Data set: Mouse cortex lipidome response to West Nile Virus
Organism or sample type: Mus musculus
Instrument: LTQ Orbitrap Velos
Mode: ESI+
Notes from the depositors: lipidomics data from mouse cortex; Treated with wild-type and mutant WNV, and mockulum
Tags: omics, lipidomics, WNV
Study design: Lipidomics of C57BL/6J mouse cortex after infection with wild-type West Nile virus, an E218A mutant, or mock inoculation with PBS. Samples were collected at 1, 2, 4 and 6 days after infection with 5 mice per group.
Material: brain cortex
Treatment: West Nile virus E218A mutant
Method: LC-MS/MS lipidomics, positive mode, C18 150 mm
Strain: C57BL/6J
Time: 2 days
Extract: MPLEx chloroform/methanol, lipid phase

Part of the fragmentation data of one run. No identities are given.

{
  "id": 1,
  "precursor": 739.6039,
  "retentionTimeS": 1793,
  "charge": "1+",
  "mass_to_charge": [399.2658, 409.3280, 434.7669, 437.3146, 461.3603, 463.2732, 465.3422, 555.4418, 578.4423, 599.4838, 600.0880, 638.4382, 640.0195, 643.4559, 653.4651, 681.4952, 697.8281, 722.4355],
  "relInt": [22, 30, 44, 22, 21, 60, 28, 21, 83, 53, 25, 39, 26, 37, 30, 61, 91, 100]
}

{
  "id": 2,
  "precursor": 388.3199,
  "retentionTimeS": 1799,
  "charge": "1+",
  "mass_to_charge": [137.0645, 162.0873, 170.1213, 181.1575, 193.8048, 201.9441, 203.9398, 223.1835, 240.0162, 247.0365, 293.0890, 304.1586, 306.2604, 370.1635, 370.9981, 372.1996, 373.3698, 376.1149],
  "relInt": [32, 15, 20, 19, 34, 21, 43, 12, 15, 18, 18, 19, 13, 35, 12, 100, 30, 38]
}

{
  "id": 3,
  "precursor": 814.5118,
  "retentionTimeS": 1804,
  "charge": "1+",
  "mass_to_charge": [183.9921, 341.3107, 629.5421, 647.4224, 655.5538, 673.5204, 691.6498, 714.5309, 716.6818, 727.3401, 728.0194, 753.6002, 754.4598, 755.6016, 770.5854, 771.6638, 778.5164, 796.4978],
  "relInt": [13, 4, 11, 6, 8, 55, 4, 28, 10, 46, 5, 5, 4, 16, 6, 13, 11, 100]
}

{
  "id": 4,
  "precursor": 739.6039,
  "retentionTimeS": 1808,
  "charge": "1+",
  "mass_to_charge": [183.9758, 203.0357, 371.1698, 420.2298, 468.4133, 469.2481, 482.2941, 487.3198, 520.2191, 521.5223, 588.3732, 598.4821, 599.5175, 641.5947, 679.8525, 684.4639, 721.5232, 739.6011],
  "relInt": [72, 11, 18, 13, 10, 12, 11, 12, 12, 18, 11, 21, 28, 32, 16, 11, 63, 100]
}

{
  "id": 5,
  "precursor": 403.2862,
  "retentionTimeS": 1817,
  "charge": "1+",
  "mass_to_charge": [170.0311, 198.1588, 200.1390, 205.9838, 264.2352, 320.1958, 366.3081, 384.3159, 386.2408],
  "relInt": [10, 3, 4, 23, 3, 52, 13, 23, 100]
}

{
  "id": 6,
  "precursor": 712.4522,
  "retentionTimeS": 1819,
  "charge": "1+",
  "mass_to_charge": [571.4857, 693.6454, 694.6022],
  "relInt": [100, 3, 4]
}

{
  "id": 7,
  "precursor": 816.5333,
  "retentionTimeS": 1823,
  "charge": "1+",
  "mass_to_charge": [184.1050, 341.3732, 385.3333, 547.3590, 548.2223, 639.6193, 657.4849, 675.6571, 716.4420, 729.3911, 755.6318, 756.5839, 757.4723, 773.4897, 780.5267, 798.5637, 799.6538],
  "relInt": [3, 6, 4, 4, 6, 3, 8, 37, 3, 17, 10, 4, 6, 15, 14, 76, 100]
}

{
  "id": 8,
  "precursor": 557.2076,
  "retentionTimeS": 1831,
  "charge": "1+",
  "mass_to_charge": [183.0677, 339.9318, 539.4854, 540.1683],
  "relInt": [14, 13, 16, 100]
}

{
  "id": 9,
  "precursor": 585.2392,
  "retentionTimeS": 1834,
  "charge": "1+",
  "mass_to_charge": [298.2792, 341.3012, 374.2792, 391.3493, 413.2084, 433.1866, 455.6951, 459.3572, 511.5317, 521.4518, 522.4736, 539.5326, 540.5146, 541.4274, 566.8486, 567.5931, 568.3588, 576.6359],
  "relInt": [8, 16, 9, 11, 11, 8, 9, 8, 10, 100, 45, 30, 13, 8, 14, 29, 31, 33]
}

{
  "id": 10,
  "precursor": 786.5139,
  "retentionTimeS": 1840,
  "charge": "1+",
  "mass_to_charge": [183.9627, 225.1869, 475.2438, 502.0699, 520.3828, 562.4100, 563.4098, 564.5260, 645.5472, 663.5961, 688.4293, 711.6892, 727.4788, 730.4529, 742.6818, 743.4666, 768.5535, 769.4724],
  "relInt": [4, 4, 3, 3, 7, 19, 3, 4, 30, 12, 4, 3, 30, 5, 7, 100, 18, 11]
}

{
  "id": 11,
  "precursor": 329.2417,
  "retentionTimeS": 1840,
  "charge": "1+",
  "mass_to_charge": [142.1023, 181.0900, 203.0550, 211.1116, 213.1537, 217.1017, 225.1095, 229.0833, 251.1320, 253.0152, 268.2314, 269.1899, 270.1706, 273.0957, 301.1331, 310.3065, 311.2933, 312.2979],
  "relInt": [5, 5, 9, 5, 8, 9, 8, 6, 27, 63, 13, 15, 6, 8, 8, 7, 100, 5]
}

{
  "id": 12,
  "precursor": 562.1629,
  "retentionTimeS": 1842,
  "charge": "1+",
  "mass_to_charge": [194.0900, 327.2289, 334.2211, 341.2748, 361.2715, 427.3631, 432.4280, 489.4235, 502.4287, 504.2387, 505.3020, 506.3220, 519.1507, 525.5093, 534.4946, 543.4531, 544.4282, 545.0881],
  "relInt": [5, 4, 11, 9, 100, 5, 19, 14, 31, 12, 26, 5, 7, 9, 5, 28, 27, 5]
}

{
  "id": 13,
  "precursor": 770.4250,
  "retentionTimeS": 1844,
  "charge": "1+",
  "mass_to_charge": [206.0437, 223.1198, 341.2758, 548.3778, 587.5934, 629.5284, 647.5265, 727.4855, 752.7197, 753.4712],
  "relInt": [8, 9, 6, 12, 3, 26, 9, 100, 7, 7]
}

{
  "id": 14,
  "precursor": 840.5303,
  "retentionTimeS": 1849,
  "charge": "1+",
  "mass_to_charge": [95.0855, 105.0699, 109.0647, 109.1011, 117.0696, 120.9661, 124.9997, 131.0854, 146.9817, 167.9793, 184.0732, 207.9979, 294.3149, 310.3101, 341.3045, 657.5074, 681.5019, 699.5112],
  "relInt": [4, 4, 4, 4, 4, 8, 6, 4, 5, 6, 100, 13, 5, 4, 15, 22, 14, 25]
}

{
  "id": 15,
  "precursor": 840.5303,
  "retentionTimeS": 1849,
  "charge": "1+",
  "mass_to_charge": [184.0081, 341.3220, 584.1627, 632.3977, 662.3027, 681.7157, 699.4427, 716.5760, 717.6827, 740.5967, 742.3762, 779.4078, 781.5245, 782.9402, 797.4078, 798.2151, 804.5474, 822.6108],
  "relInt": [15, 8, 14, 6, 6, 6, 42, 6, 9, 12, 6, 20, 58, 7, 100, 6, 19, 98]
}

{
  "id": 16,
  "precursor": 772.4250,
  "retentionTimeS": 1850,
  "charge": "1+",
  "mass_to_charge": [225.1146, 548.3604, 550.3760, 631.4224, 649.4410, 729.3939, 755.4429],
  "relInt": [7, 14, 3, 16, 10, 100, 9]
}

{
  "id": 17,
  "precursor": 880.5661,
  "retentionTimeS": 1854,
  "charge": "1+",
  "mass_to_charge": [124.9998, 184.0732, 697.5010, 793.4752, 821.4932, 880.5786],
  "relInt": [3, 100, 71, 8, 25, 6]
}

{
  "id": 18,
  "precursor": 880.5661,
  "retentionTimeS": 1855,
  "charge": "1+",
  "mass_to_charge": [697.4828, 793.4945, 821.4470, 837.5358, 844.4900, 862.5410],
  "relInt": [5, 18, 100, 4, 3, 27]
}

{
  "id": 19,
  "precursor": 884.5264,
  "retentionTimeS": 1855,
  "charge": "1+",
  "mass_to_charge": [124.9997, 167.9795, 184.0731, 185.0767, 185.9901, 333.1433, 341.3044, 403.1859, 421.1960, 465.2347, 499.1846, 508.2770, 512.1786, 535.2067, 600.2296, 701.4529, 796.4492, 866.4905],
  "relInt": [6, 18, 100, 6, 5, 11, 14, 6, 13, 6, 5, 13, 6, 7, 10, 5, 14, 9]
}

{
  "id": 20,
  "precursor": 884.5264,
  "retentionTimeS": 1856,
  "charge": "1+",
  "mass_to_charge": [421.2640, 508.3705, 600.2200, 699.5100, 739.6155, 796.4463, 797.4330, 824.5468, 825.4844, 841.4474, 848.6001, 865.5907, 866.4927, 867.5253, 884.5303],
  "relInt": [4, 4, 10, 10, 3, 30, 17, 8, 22, 6, 8, 9, 82, 8, 100]
}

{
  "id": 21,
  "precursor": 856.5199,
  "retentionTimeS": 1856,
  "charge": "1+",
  "mass_to_charge": [184.0731, 341.3044, 715.5131],
  "relInt": [100, 11, 3]
}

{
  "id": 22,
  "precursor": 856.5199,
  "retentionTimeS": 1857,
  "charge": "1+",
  "mass_to_charge": [421.2803, 437.2389, 480.2588, 498.3850, 517.2751, 572.3322, 600.2786, 622.3645, 660.5214, 711.4698, 715.7015, 733.5215, 769.5742, 797.3796, 813.5914, 820.0909, 820.7034, 838.6312],
  "relInt": [10, 16, 13, 48, 7, 13, 32, 10, 8, 11, 8, 14, 49, 10, 26, 7, 18, 100]
}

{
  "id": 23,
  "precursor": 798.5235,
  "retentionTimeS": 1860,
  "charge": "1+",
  "mass_to_charge": [264.1191, 310.2720, 341.2644, 517.3970, 532.3938, 639.5276, 657.5161, 700.5607, 737.4646, 755.5385, 762.5182, 780.5393, 798.5306],
  "relInt": [4, 5, 12, 12, 4, 44, 74, 4, 12, 17, 12, 100, 19]
}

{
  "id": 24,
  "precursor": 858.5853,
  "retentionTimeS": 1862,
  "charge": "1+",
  "mass_to_charge": [184.1211, 524.4889, 574.3438, 576.2538, 602.4044, 651.6248, 662.3796, 673.5754, 713.5698, 718.5811, 758.6444, 771.6034, 799.5566, 814.6080, 815.5792, 822.6466, 840.5800, 841.5482],
  "relInt": [10, 6, 11, 5, 5, 5, 5, 17, 6, 8, 6, 12, 14, 7, 9, 20, 100, 10]
}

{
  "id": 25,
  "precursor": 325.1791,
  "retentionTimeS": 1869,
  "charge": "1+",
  "mass_to_charge": [123.0435, 142.0755, 153.0550, 179.1666, 184.1542, 191.0554, 195.2482, 198.1866, 212.1915, 233.1797, 240.2190, 254.2189, 269.1457, 281.2310, 289.3533, 290.3158, 307.2751, 308.2663],
  "relInt": [4, 4, 3, 3, 5, 3, 8, 4, 7, 4, 5, 7, 8, 3, 49, 20, 100, 36]
}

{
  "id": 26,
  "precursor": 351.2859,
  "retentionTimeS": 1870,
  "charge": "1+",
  "mass_to_charge": [95.0854, 97.1008, 109.1012, 166.9086, 183.2122, 280.3168, 282.3301, 315.3100, 316.3080, 334.3175, 351.2869],
  "relInt": [2, 2, 2, 1, 1, 1, 1, 2, 3, 2, 100]
}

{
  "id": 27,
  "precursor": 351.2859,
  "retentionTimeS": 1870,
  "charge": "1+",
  "mass_to_charge": [101.1226, 111.8576, 187.0311, 195.1474, 201.0601, 211.1656, 237.1886, 268.0836, 292.6808, 305.2246, 309.2839, 323.2238, 333.2710, 334.3054, 349.1007],
  "relInt": [15, 10, 8, 29, 12, 12, 51, 12, 13, 5, 10, 52, 100, 28, 42]
}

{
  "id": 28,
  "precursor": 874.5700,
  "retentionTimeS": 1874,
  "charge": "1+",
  "mass_to_charge": [184.0200, 524.3966, 678.4598, 688.0355, 688.7694, 689.5132, 733.3483, 776.6185, 787.5308, 813.5424, 815.3876, 816.5559, 818.4429, 820.5890, 831.4829, 838.5765, 840.1768, 856.5475],
  "relInt": [13, 6, 9, 3, 5, 21, 8, 3, 26, 3, 36, 4, 4, 8, 10, 11, 5, 100]
}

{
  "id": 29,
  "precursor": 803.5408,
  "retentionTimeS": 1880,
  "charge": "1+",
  "mass_to_charge": [98.9866, 138.9640, 141.0109, 160.0862, 184.0730, 185.0755, 196.2088, 222.9001, 274.3430, 408.7698, 578.7309, 662.4797, 679.4863, 692.3473, 705.5079, 785.5028],
  "relInt": [4, 4, 5, 4, 100, 9, 5, 4, 5, 4, 4, 21, 14, 5, 8, 5]
}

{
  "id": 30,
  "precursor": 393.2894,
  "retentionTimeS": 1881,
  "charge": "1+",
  "mass_to_charge": [95.0852, 109.1009, 128.1066, 149.0231, 150.0264, 151.0278, 155.0104, 167.0349, 295.3184, 375.3745, 393.2911],
  "relInt": [5, 6, 6, 100, 86, 40, 6, 4, 12, 7, 8]
}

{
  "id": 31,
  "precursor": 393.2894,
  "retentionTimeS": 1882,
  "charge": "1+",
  "mass_to_charge": [114.1492, 148.9237, 150.0106, 151.0280, 167.0631, 168.9906, 219.1893, 261.1320, 262.2744, 263.1333, 279.1912, 280.0919, 281.1330, 317.3498, 335.3335, 337.2170, 357.4038, 375.3338],
  "relInt": [19, 66, 66, 35, 19, 8, 5, 7, 15, 15, 16, 73, 100, 5, 8, 5, 14, 73]
}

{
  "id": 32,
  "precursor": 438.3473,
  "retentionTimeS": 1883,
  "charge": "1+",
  "mass_to_charge": [392.3223, 393.2845, 403.3086, 420.3143, 421.4000],
  "relInt": [17, 100, 4, 11, 7]
}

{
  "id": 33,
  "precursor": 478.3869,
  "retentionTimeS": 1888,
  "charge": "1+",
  "mass_to_charge": [101.8845, 113.0174, 123.1369, 124.1454, 124.9998, 160.8973, 173.9023, 184.0731, 372.7667, 449.0392, 459.9985, 460.3407, 469.3434],
  "relInt": [5, 5, 6, 5, 100, 6, 6, 85, 6, 7, 6, 8, 6]
}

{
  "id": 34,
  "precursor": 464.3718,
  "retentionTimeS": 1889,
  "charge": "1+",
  "mass_to_charge": [116.9928, 121.0793, 126.0219, 128.0184, 128.9523, 141.1366, 171.1382, 176.9810, 181.9550, 216.1234, 216.7681, 221.2008, 292.3008, 301.7123, 313.3135, 345.9893, 446.3248, 464.3787],
  "relInt": [2, 2, 2, 5, 3, 2, 16, 2, 2, 2, 2, 2, 4, 3, 2, 2, 3, 100]
}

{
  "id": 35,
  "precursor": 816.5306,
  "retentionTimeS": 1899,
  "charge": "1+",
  "mass_to_charge": [91.0543, 95.0858, 107.0490, 125.0001, 133.0650, 155.0095, 167.9790, 184.0731, 219.1379, 310.3118, 341.3051, 633.5079],
  "relInt": [3, 3, 4, 5, 3, 5, 7, 100, 8, 4, 14, 4]
}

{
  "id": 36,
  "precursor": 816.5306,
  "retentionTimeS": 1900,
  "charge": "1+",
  "mass_to_charge": [184.0726, 310.3838, 341.3367, 482.2716, 631.3839, 636.3948, 639.6707, 657.5997, 673.7260, 674.7411, 675.6018, 729.4355, 755.6067, 757.6219, 773.5309, 780.7476, 798.5187, 799.5243],
  "relInt": [4, 6, 5, 4, 9, 10, 7, 20, 3, 6, 53, 18, 9, 20, 19, 14, 100, 6]
}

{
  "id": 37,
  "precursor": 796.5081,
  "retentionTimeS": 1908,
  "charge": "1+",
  "mass_to_charge": [184.1349, 364.3316, 405.2000, 438.3159, 512.4362, 530.2444, 556.4180, 637.5936, 655.4951, 673.6312, 680.5612, 698.6292, 711.6790, 737.5367, 753.5911, 760.3003, 778.4841, 779.6519],
  "relInt": [8, 4, 8, 4, 6, 6, 4, 6, 45, 10, 4, 14, 4, 59, 20, 5, 100, 12]
}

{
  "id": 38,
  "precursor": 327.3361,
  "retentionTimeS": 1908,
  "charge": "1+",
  "mass_to_charge": [98.9842, 152.0591, 153.0699, 164.9194, 171.0793, 174.9916, 215.0706, 229.1020, 233.0360, 251.0466, 256.2619, 257.2681],
  "relInt": [100, 4, 22, 12, 6, 9, 9, 11, 43, 16, 4, 5]
}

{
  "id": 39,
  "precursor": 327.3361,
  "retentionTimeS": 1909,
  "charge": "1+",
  "mass_to_charge": [174.9415, 197.2023, 227.2466, 250.9428, 255.2962, 256.2450, 267.2330, 271.2911, 281.2407, 309.2389],
  "relInt": [15, 4, 3, 100, 7, 4, 8, 4, 20, 25]
}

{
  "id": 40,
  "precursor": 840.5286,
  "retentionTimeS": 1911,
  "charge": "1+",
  "mass_to_charge": [120.9659, 184.0731, 185.0761, 207.9977, 294.3156, 341.3044, 392.2939, 404.1776, 622.3446, 633.5833, 655.5648, 657.5116, 681.5049, 699.5135, 779.4777, 797.4985],
  "relInt": [5, 100, 3, 29, 7, 20, 3, 4, 6, 6, 5, 5, 13, 25, 5, 4]
}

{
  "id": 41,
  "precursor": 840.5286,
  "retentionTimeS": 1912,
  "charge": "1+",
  "mass_to_charge": [184.0207, 341.2305, 622.4064, 633.5755, 655.5662, 663.5986, 681.4097, 698.8403, 699.5278, 700.5894, 740.5170, 742.6158, 753.6313, 779.4966, 781.5841, 797.4336, 804.4941, 822.4943],
  "relInt": [4, 5, 14, 5, 13, 4, 12, 4, 37, 4, 4, 4, 7, 6, 14, 16, 29, 100]
}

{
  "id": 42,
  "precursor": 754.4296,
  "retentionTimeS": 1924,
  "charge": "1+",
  "mass_to_charge": [205.9232, 222.9937, 263.9336, 363.1055, 443.0901, 448.2915, 461.1896, 466.3289, 473.4050, 532.4423, 613.4147, 631.4084, 655.6251, 711.3812, 712.1571, 736.4808, 737.4446],
  "relInt": [5, 17, 5, 13, 11, 11, 13, 3, 4, 16, 11, 66, 3, 100, 3, 11, 13]
}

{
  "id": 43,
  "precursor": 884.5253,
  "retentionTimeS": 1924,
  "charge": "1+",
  "mass_to_charge": [155.0097, 167.9795, 184.0732, 185.0767, 341.3047, 421.1983, 465.2358, 508.2778, 513.2302, 526.2888, 600.2324, 797.5067, 866.4932],
  "relInt": [5, 7, 100, 6, 27, 6, 10, 4, 5, 8, 6, 42, 6]
}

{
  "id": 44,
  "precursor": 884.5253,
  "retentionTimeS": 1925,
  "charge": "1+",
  "mass_to_charge": [341.3934, 421.3087, 483.1979, 508.3707, 509.2437, 526.2921, 600.1852, 681.4974, 699.5287, 761.4982, 797.4907, 824.6063, 825.5148, 840.9705, 841.6282, 848.6096, 866.5244, 867.3849],
  "relInt": [6, 6, 15, 7, 15, 14, 11, 12, 31, 8, 83, 7, 13, 7, 7, 15, 100, 12]
}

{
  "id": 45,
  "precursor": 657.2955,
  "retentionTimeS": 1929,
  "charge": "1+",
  "mass_to_charge": [94.9157, 100.8881, 105.8643, 123.1479, 143.1779, 184.0715, 223.9299, 248.9512, 269.9343, 295.9350, 341.3013, 384.1776, 487.9407, 508.2581, 529.4933],
  "relInt": [51, 78, 60, 63, 58, 100, 58, 68, 60, 65, 81, 54, 70, 64, 72]
}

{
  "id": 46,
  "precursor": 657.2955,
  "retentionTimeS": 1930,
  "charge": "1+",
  "mass_to_charge": [163.0523, 185.1323, 233.1730, 252.2861, 292.1971, 299.1608, 363.3977, 386.3555, 389.4640, 413.2425, 483.2949, 567.0472, 571.9396, 573.8196, 614.2491, 634.8209, 638.6108, 639.5779],
  "relInt": [33, 30, 46, 28, 25, 34, 23, 22, 28, 50, 22, 26, 35, 22, 29, 43, 91, 100]
}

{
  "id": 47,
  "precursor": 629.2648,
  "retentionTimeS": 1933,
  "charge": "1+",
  "mass_to_charge": [147.0440, 187.2418, 301.1425, 317.1721, 341.2070, 342.3463, 343.3693, 345.2571, 347.2366, 377.2298, 379.3220, 531.5640, 547.2501, 555.4740, 571.2105, 572.4933, 611.3693, 612.1867],
  "relInt": [13, 16, 19, 16, 100, 58, 15, 42, 14, 25, 17, 25, 20, 21, 28, 20, 81, 22]
}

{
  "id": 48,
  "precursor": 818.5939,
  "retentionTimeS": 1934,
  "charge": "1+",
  "mass_to_charge": [184.0274, 341.2910, 534.5078, 633.6437, 635.6438, 677.4941, 678.4617, 695.5334, 720.5532, 731.4012, 757.5195, 759.4902, 775.4393, 776.5548, 782.5292, 800.5342, 801.3920, 818.5819],
  "relInt": [21, 4, 4, 26, 4, 50, 7, 37, 5, 8, 13, 19, 95, 5, 16, 100, 13, 51]
}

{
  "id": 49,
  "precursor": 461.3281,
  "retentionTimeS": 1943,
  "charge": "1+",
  "mass_to_charge": [205.9881, 207.9983, 322.2773, 360.2149, 378.2371, 443.3475, 444.2751],
  "relInt": [5, 9, 36, 9, 28, 78, 100]
}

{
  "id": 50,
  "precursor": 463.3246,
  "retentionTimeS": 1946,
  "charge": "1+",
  "mass_to_charge": [208.0355, 210.0668, 322.3362, 323.3299, 361.2764, 362.2586, 379.2945, 380.2810, 444.3687, 445.3546, 446.3100],
  "relInt": [6, 5, 26, 13, 4, 7, 10, 18, 35, 100, 72]
}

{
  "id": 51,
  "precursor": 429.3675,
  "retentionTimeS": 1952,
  "mass_to_charge": [98.9842, 149.0452, 206.0729, 208.9529, 233.0841, 318.9210, 341.0173, 346.2287, 359.0281, 412.2755],
  "relInt": [100, 5, 8, 49, 4, 7, 12, 9, 17, 12]
}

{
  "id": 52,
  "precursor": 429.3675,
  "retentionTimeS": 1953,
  "mass_to_charge": [206.0942, 208.8382, 297.2076, 318.8664, 341.0306, 346.2089, 411.2715, 412.3029],
  "relInt": [4, 7, 6, 100, 13, 6, 6, 12]
}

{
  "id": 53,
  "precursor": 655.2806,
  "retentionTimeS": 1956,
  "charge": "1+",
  "mass_to_charge": [171.0280, 329.3378, 355.2158, 363.1134, 371.0504, 391.0722, 393.0057, 399.3434, 447.0678, 448.3047, 449.1469, 541.4833, 599.4230, 619.5839, 629.1412, 636.8492, 637.5415, 638.3791],
  "relInt": [10, 12, 15, 14, 21, 24, 58, 21, 27, 100, 66, 12, 78, 13, 17, 17, 26, 61]
}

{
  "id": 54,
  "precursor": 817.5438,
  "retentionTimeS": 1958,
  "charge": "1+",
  "mass_to_charge": [203.1316, 219.0874, 308.1231, 364.1018, 470.2203, 576.2338, 632.3086, 658.5237, 676.4552, 688.4314, 694.5713, 719.2678, 730.4531, 758.4916, 774.4286, 781.5311, 799.5269, 800.4991],
  "relInt": [10, 75, 16, 31, 28, 100, 28, 8, 26, 7, 6, 9, 7, 22, 15, 8, 57, 17]
}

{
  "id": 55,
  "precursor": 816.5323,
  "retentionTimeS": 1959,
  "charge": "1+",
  "mass_to_charge": [184.0732, 185.0761, 299.2003, 310.3102, 341.3046, 342.2422, 517.3906, 633.4472, 657.5144, 675.5317],
  "relInt": [100, 3, 7, 4, 26, 7, 6, 15, 3, 4]
}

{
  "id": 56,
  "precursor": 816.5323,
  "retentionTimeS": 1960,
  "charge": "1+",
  "mass_to_charge": [184.0288, 476.2539, 548.3882, 631.3977, 636.5718, 639.5533, 657.7056, 675.5541, 676.5648, 729.4708, 737.3943, 757.5353, 758.5006, 773.5453, 780.4912, 798.6283, 799.6790, 816.5315],
  "relInt": [6, 5, 4, 4, 7, 6, 11, 32, 8, 19, 4, 31, 5, 14, 23, 100, 4, 39]
}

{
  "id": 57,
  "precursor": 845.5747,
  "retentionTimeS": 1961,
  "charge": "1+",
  "mass_to_charge": [107.0497, 163.1119, 179.1075, 184.0732, 219.1741, 252.0618, 308.1237, 336.1914, 364.1868, 391.2345, 409.2434, 470.2304, 482.2283, 576.2680, 662.4848, 704.4918, 721.4964, 802.4662],
  "relInt": [4, 9, 3, 27, 100, 11, 56, 22, 24, 7, 4, 4, 3, 5, 11, 18, 5, 5]
}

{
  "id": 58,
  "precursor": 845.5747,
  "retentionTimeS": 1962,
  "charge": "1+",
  "mass_to_charge": [219.1042, 252.0096, 308.1174, 336.1684, 364.1240, 470.2048, 576.2999, 582.2293, 627.4558, 660.6057, 704.5597, 721.6185, 722.5999, 786.4211, 789.4962, 802.4729, 809.4369, 827.5297],
  "relInt": [34, 16, 64, 13, 100, 42, 35, 10, 10, 15, 19, 8, 14, 27, 11, 35, 9, 75]
}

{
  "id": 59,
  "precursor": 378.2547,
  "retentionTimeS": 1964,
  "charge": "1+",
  "mass_to_charge": [123.1226, 196.0533, 206.2551, 233.1838, 251.0472, 266.7061, 283.0921, 290.0315, 292.7786, 295.1824, 305.0124, 307.2077, 318.1044, 320.2126, 350.3625, 351.1440, 360.1895],
  "relInt": [38, 52, 26, 47, 44, 65, 17, 30, 36, 42, 36, 24, 77, 27, 76, 18, 100]
}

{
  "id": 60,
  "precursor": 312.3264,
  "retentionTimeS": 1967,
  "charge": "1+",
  "mass_to_charge": [102.1023, 110.0684, 111.1483, 156.1615, 165.0770, 182.0924, 183.1402, 196.2472, 200.0631, 205.8782, 228.2039, 239.2494, 256.2941, 276.1668, 277.1892, 284.2318, 294.2701, 295.2756],
  "relInt": [13, 8, 9, 11, 7, 8, 5, 8, 9, 7, 7, 6, 9, 23, 6, 12, 100, 72]
}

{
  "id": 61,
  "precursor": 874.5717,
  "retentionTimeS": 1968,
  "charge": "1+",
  "mass_to_charge": [184.0061, 506.4396, 524.4559, 636.4235, 678.5065, 688.6570, 689.6395, 707.6046, 733.6274, 746.5371, 760.4376, 774.2954, 787.5763, 815.2681, 830.5677, 838.6155, 842.5000, 856.5566],
  "relInt": [10, 13, 16, 7, 35, 7, 83, 8, 6, 23, 14, 8, 37, 21, 8, 11, 10, 100]
}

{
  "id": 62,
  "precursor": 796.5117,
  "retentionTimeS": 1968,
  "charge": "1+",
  "mass_to_charge": [129.0543, 184.0732, 185.0775, 266.2841, 284.2936, 364.2606, 613.4802, 655.4937, 796.5204],
  "relInt": [4, 100, 4, 45, 4, 49, 16, 4, 9]
}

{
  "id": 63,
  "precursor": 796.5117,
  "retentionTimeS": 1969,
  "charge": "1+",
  "mass_to_charge": [184.0548, 364.1920, 420.3110, 433.3227, 562.4331, 580.3083, 598.5110, 611.5328, 613.5262, 655.4649, 667.4081, 698.6965, 709.7679, 736.2766, 737.5325, 753.4803, 760.5811, 778.5791],
  "relInt": [18, 51, 12, 8, 11, 6, 7, 11, 13, 47, 7, 13, 6, 13, 52, 31, 17, 100]
}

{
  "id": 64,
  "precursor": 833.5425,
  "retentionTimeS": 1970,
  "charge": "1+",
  "mass_to_charge": [107.0491, 147.0807, 163.1116, 184.0730, 185.0767, 213.0905, 219.1740, 341.3083, 380.1812, 486.2222, 498.2232, 546.2624, 592.2674, 648.4667, 736.8775, 746.4758],
  "relInt": [69, 3, 100, 38, 3, 19, 70, 4, 9, 24, 25, 3, 16, 4, 3, 6]
}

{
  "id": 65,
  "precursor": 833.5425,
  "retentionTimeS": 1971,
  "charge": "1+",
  "mass_to_charge": [454.4092, 592.1663, 637.4769, 646.5666, 647.6619, 648.3062, 649.1862, 674.6547, 692.5239, 704.3339, 735.4875, 746.4910, 747.9597, 754.7919, 774.4342, 790.5721, 815.5082, 816.5126],
  "relInt": [4, 88, 3, 3, 20, 100, 6, 5, 19, 52, 4, 17, 4, 3, 20, 15, 42, 10]
}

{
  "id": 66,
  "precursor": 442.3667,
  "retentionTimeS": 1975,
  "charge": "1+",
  "mass_to_charge": [135.8546, 177.2157, 278.3216, 283.2535, 288.2674, 331.3097, 370.9499],
  "relInt": [69, 76, 75, 68, 66, 100, 67]
}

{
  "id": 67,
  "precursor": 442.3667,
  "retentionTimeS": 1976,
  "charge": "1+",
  "mass_to_charge": [175.1385, 219.2244, 270.2503, 284.2208, 286.1668, 300.2117, 312.2764, 313.1424, 330.2811, 360.1525, 365.3371, 367.7731, 369.1577, 382.1362, 397.1891, 424.4505, 425.2972, 426.3289],
  "relInt": [11, 13, 16, 13, 17, 11, 11, 39, 12, 12, 33, 25, 42, 11, 62, 100, 60, 12]
}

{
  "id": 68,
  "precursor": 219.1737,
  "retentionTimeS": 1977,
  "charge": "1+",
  "mass_to_charge": [121.0899, 145.0677, 149.0347, 161.0082, 163.1546, 177.1068, 192.2294, 201.2163],
  "relInt": [8, 14, 4, 5, 100, 12, 4, 5]
}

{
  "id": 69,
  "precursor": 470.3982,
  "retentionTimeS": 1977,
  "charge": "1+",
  "mass_to_charge": [107.9912, 135.0265, 152.8391, 168.0256, 219.1713, 252.1398, 279.2784, 297.9841, 313.8031, 338.9766],
  "relInt": [81, 93, 83, 80, 95, 100, 81, 86, 85, 68]
}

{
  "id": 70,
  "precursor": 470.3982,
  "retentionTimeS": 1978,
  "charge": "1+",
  "mass_to_charge": [203.2149, 251.0730, 252.0712, 283.1093, 315.2817, 340.3651, 342.2419, 369.7208, 407.3194, 410.6834, 414.1916, 425.5175, 429.2224, 452.4384, 453.2911, 454.4685, 459.0298, 462.3891],
  "relInt": [10, 23, 27, 12, 12, 15, 15, 17, 19, 13, 17, 15, 15, 100, 49, 28, 27, 10]
}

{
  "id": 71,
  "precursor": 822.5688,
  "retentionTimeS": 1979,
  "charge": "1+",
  "mass_to_charge": [183.9947, 431.2866, 681.5226, 699.5345, 779.5468, 786.6022, 804.5405],
  "relInt": [6, 3, 19, 4, 9, 4, 100]
}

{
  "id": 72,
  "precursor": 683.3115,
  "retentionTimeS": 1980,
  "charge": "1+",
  "mass_to_charge": [260.2528, 309.3500, 326.1996, 341.3112, 343.2296, 376.0290, 503.5948, 505.1762, 533.8515, 563.5916, 585.5432, 609.4809, 623.4553, 647.8120, 661.8304, 665.2689, 666.2618, 679.2658],
  "relInt": [26, 26, 38, 44, 49, 28, 49, 35, 38, 35, 100, 51, 27, 32, 31, 66, 55, 33]
}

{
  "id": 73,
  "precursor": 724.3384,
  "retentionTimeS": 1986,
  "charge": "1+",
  "mass_to_charge": [310.1874, 313.2567, 329.0172, 364.3439, 402.2352, 581.4174, 582.6278, 583.3060, 599.5546, 625.5738, 626.5651, 667.4128, 679.4082, 681.3357, 689.3682, 705.5603, 706.5056, 707.5590],
  "relInt": [10, 10, 9, 18, 10, 24, 29, 10, 15, 100, 19, 11, 12, 16, 15, 39, 46, 26]
}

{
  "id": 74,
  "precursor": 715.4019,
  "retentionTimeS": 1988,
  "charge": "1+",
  "mass_to_charge": [547.2158, 603.2782, 659.3410, 715.4038],
  "relInt": [22, 100, 24, 92]
}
